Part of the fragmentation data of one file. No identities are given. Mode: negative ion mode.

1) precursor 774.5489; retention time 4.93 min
87.0086 = 75; 290.0880 = 207; 526.2116 = 999; 526.7132 = 231; 762.3422 = 187; 763.3459 = 23

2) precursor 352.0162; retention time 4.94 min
145.0983 = 999; 146.1015 = 901; 232.9246 = 25; 275.8803 = 33; 277.8766 = 707; 295.8878 = 84; 314.1669 = 26; 314.8733 = 348; 332.8841 = 33

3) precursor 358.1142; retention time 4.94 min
113.0242 = 26; 157.0143 = 32; 174.0170 = 132; 261.0613 = 220; 321.0828 = 999

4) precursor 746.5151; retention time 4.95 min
501.3939 = 94; 519.4045 = 999

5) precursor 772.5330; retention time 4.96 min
113.0244 = 46; 167.0210 = 115; 269.0454 = 999; 349.0025 = 347

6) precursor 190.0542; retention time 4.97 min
108.0454 = 96; 138.0560 = 999; 182.0458 = 649

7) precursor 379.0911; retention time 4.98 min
301.0355 = 305; 303.0412 = 808; 311.0198 = 267; 313.0256 = 809; 314.0172 = 267; 329.0303 = 526; 330.0338 = 300; 331.0360 = 999; 333.0229 = 444; 334.0265 = 293

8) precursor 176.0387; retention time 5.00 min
93.0457 = 25; 123.0563 = 530; 125.0607 = 66; 151.0512 = 562; 169.0617 = 999; 169.1046 = 124; 170.0650 = 33

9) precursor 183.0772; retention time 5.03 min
78.9590 = 999; 156.9364 = 27; 156.9441 = 57; 174.9469 = 228

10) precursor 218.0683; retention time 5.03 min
101.0243 = 180; 104.9911 = 28; 113.0243 = 36; 124.0073 = 999; 142.9694 = 32; 149.0455 = 528; 154.9476 = 285; 172.9579 = 203

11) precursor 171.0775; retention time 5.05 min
80.9651 = 50; 119.0501 = 161; 121.0294 = 30; 121.0658 = 124; 147.0451 = 999; 165.0556 = 575

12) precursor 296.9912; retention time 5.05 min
225.2223 = 952; 253.2174 = 32; 271.1913 = 29; 271.2276 = 999

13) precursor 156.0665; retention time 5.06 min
79.9573 = 94; 80.9651 = 44; 88.0403 = 22; 90.0276 = 24; 102.0277 = 26; 106.9808 = 153; 108.0453 = 21; 152.0023 = 999; 152.0353 = 25; 152.0645 = 35

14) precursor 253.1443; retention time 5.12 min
78.9590 = 85; 217.9023 = 101; 235.9129 = 999

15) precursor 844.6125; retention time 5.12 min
519.4042 = 104; 537.4149 = 999

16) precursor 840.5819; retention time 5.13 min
473.4000 = 20; 517.3888 = 94; 535.3993 = 999; 535.4318 = 41

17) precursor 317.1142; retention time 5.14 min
157.0981 = 158; 201.0880 = 161; 202.1196 = 288; 228.0988 = 181; 232.9245 = 845; 246.1093 = 147; 272.0885 = 185; 273.0725 = 594; 290.0992 = 999; 311.0197 = 177

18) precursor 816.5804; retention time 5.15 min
96.9600 = 68; 253.2170 = 42; 254.2205 = 93; 449.3102 = 427; 479.2968 = 74; 529.2660 = 999

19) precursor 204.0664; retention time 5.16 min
92.0505 = 627; 136.0893 = 23; 149.0719 = 999; 149.0971 = 24; 193.0617 = 655; 193.1595 = 73

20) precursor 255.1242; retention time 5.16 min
86.0247 = 62; 117.9968 = 35; 120.0124 = 999; 151.9845 = 149; 239.0163 = 41

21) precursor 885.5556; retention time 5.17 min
139.0193 = 59; 271.0614 = 999

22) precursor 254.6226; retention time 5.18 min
93.0457 = 27; 137.0356 = 61; 154.0622 = 999; 176.0441 = 39

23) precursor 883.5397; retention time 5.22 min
541.2645 = 999

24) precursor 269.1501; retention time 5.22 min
84.8778 = 46; 88.1151 = 52; 96.0089 = 92; 139.9986 = 74; 155.9469 = 71; 173.9569 = 75; 197.9578 = 999; 198.9541 = 50; 215.9686 = 251; 252.0269 = 57

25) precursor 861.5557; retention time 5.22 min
79.9573 = 32; 80.9651 = 66; 212.0022 = 999; 476.4189 = 21; 520.4080 = 53; 538.4183 = 68

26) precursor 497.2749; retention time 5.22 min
261.0959 = 999; 381.1383 = 281

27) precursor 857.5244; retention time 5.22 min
79.9573 = 32; 80.9651 = 66; 212.0022 = 999; 476.4189 = 21; 520.4080 = 53; 538.4183 = 68

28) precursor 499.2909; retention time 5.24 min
176.0441 = 490; 258.0471 = 999; 340.0506 = 21

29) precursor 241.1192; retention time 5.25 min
141.0169 = 999

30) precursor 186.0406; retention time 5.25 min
134.0611 = 999; 178.0509 = 997

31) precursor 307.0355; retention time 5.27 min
279.2327 = 999

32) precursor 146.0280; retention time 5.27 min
129.9514 = 38; 132.4474 = 40; 142.0508 = 999

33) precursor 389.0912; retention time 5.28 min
269.9904 = 30; 283.0243 = 21; 301.0352 = 93; 311.0196 = 200; 329.0303 = 735; 330.0335 = 54; 340.0002 = 49; 351.0123 = 999; 352.0156 = 77

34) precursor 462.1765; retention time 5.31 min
88.0403 = 999; 156.9907 = 23; 186.0172 = 50

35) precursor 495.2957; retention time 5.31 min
412.8251 = 47; 413.1642 = 999

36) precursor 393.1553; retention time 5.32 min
103.9201 = 80; 104.9279 = 33; 158.9623 = 77; 227.9837 = 108; 245.9944 = 60; 256.0150 = 370; 271.9732 = 42; 274.0255 = 41; 300.0049 = 999; 343.9947 = 773

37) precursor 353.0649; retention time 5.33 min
244.0687 = 52; 269.0439 = 30; 270.0480 = 302; 272.0633 = 44; 288.0587 = 75; 298.0433 = 301; 316.0542 = 999

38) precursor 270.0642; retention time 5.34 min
96.9600 = 999; 234.9041 = 167; 252.9146 = 583

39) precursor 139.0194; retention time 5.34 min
101.0203 = 25; 133.9918 = 27; 134.0246 = 84; 134.0358 = 106; 134.0610 = 565; 134.8653 = 120; 134.8945 = 999; 135.0451 = 44

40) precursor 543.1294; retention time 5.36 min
156.9908 = 999

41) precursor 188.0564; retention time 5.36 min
79.9573 = 67; 116.0718 = 96; 116.9344 = 94; 135.9285 = 88; 180.0336 = 236; 180.0666 = 70; 180.1029 = 999; 180.8785 = 308; 181.0506 = 56; 181.0868 = 165

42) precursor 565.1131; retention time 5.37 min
464.3016 = 999

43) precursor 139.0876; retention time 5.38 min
101.0203 = 25; 133.9918 = 27; 134.0246 = 84; 134.0358 = 106; 134.0610 = 565; 134.8653 = 120; 134.8945 = 999; 135.0451 = 44

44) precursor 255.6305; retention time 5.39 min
151.1127 = 155; 194.9781 = 216; 195.1026 = 999; 195.1386 = 36; 220.9574 = 40; 238.9682 = 395; 239.0670 = 54; 239.0923 = 373; 239.1286 = 95; 239.1398 = 347

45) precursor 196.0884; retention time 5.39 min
79.9573 = 112; 80.9650 = 36; 107.0501 = 293; 129.0556 = 25; 141.1284 = 310; 187.0070 = 884; 187.0401 = 93; 187.1338 = 999; 188.0102 = 27; 188.1371 = 31

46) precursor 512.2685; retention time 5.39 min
104.0352 = 375; 141.0169 = 107; 186.0383 = 999

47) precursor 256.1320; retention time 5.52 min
80.9651 = 588; 96.9599 = 204; 131.0171 = 123; 159.0120 = 999; 181.1596 = 179; 238.9687 = 216; 239.0674 = 109; 239.0923 = 200; 239.1288 = 111; 239.1650 = 505

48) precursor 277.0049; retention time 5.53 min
110.0246 = 186; 143.0047 = 49; 144.0125 = 919; 146.0280 = 70; 167.0462 = 38; 170.0645 = 331; 179.0826 = 60; 213.0701 = 40; 257.0601 = 999; 257.0964 = 53

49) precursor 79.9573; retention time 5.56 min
79.9573 = 999

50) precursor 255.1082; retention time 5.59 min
80.9651 = 491; 96.9599 = 161; 131.0172 = 140; 156.9963 = 114; 159.0120 = 999; 181.1598 = 101; 238.9687 = 212; 239.0671 = 77; 239.1286 = 67; 239.1650 = 281

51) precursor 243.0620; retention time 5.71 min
124.0073 = 251; 149.0971 = 68; 181.0289 = 160; 181.0982 = 330; 181.1238 = 48; 224.9836 = 29; 225.0550 = 999; 225.0878 = 254; 225.1132 = 81; 225.1243 = 173

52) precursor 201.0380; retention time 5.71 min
99.0087 = 90; 100.0121 = 121; 120.0454 = 999; 129.0193 = 268; 130.0227 = 662; 146.0247 = 316; 164.0354 = 585; 175.0203 = 215; 190.0146 = 157; 190.0437 = 151

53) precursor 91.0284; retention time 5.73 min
87.0087 = 22; 89.0244 = 999

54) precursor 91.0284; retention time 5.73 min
87.0087 = 22; 89.0244 = 999

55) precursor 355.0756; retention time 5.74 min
131.0462 = 22; 154.0621 = 999; 176.0440 = 370; 236.0649 = 81; 258.0469 = 107

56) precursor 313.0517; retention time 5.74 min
88.0403 = 999; 284.2674 = 44

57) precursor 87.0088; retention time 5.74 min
87.0087 = 999; 87.0450 = 22

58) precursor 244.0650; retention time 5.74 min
96.9600 = 146; 98.9559 = 65; 226.0671 = 999

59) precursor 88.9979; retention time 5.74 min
88.0403 = 999; 89.0243 = 110

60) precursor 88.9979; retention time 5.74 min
88.0403 = 999; 89.0243 = 110
